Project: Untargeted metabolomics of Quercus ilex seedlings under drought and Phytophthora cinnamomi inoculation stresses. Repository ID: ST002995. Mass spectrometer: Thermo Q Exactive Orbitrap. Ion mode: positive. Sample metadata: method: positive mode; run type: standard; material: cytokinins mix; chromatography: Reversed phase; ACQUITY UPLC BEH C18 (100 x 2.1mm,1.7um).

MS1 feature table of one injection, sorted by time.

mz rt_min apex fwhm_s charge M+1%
128.0554 11.80 2.8e5 7 - -
548.8369 11.81 2.9e5 15 - -
523.5999 11.82 2.9e5 9 - -
201.0997 11.83 1.0e6 34 - -
133.0290 11.83 6.9e5 19 - -
237.1092 11.83 6.3e5 141 - -
155.0008 11.83 3.4e5 129 - -
405.2591 11.83 3.2e5 10 - -
223.1665 11.83 2.8e5 31 - -
588.8188 11.83 2.7e5 13 - -
150.1275 11.83 2.7e5 9 - -
241.0287 11.85 6.0e5 122 - -
228.9781 11.85 3.7e5 13 - -
140.9614 11.85 3.1e5 9 - -
71.9880 11.85 2.9e5 29 - -
124.0755 11.85 2.6e5 4 - -
116.9815 11.86 1.4e6 22 - -
480.8497 11.86 2.9e5 21 - -
203.1832 11.87 5.9e5 99 - -
155.0315 11.87 3.7e5 23 - -
192.1592 11.87 2.8e5 12 - -
236.9067 11.89 4.1e5 67 - -
498.9003 11.91 1.4e6 122 - -
220.9667 11.91 3.9e5 22 - -
233.0478 11.91 3.5e5 9 - -
201.0219 11.91 3.0e5 9 - -
246.9887 11.91 2.7e5 7 - -
171.0624 11.93 6.0e5 120 - -
281.1720 11.93 3.7e5 54 - -
114.0398 11.93 3.3e5 13 - -
656.8066 11.93 2.7e5 5 - -
305.1567 11.94 3.9e5 95 - -
572.8537 11.94 3.2e5 11 - -
133.0291 11.95 7.2e5 18 - -
267.1199 11.95 4.2e5 116 - -
104.1067 11.95 3.7e5 31 - -
295.1876 11.95 3.3e5 57 - -
128.1431 11.95 3.1e5 13 - -
139.9876 11.95 2.9e5 8 - -
696.8455 11.97 6.6e5 110 - -
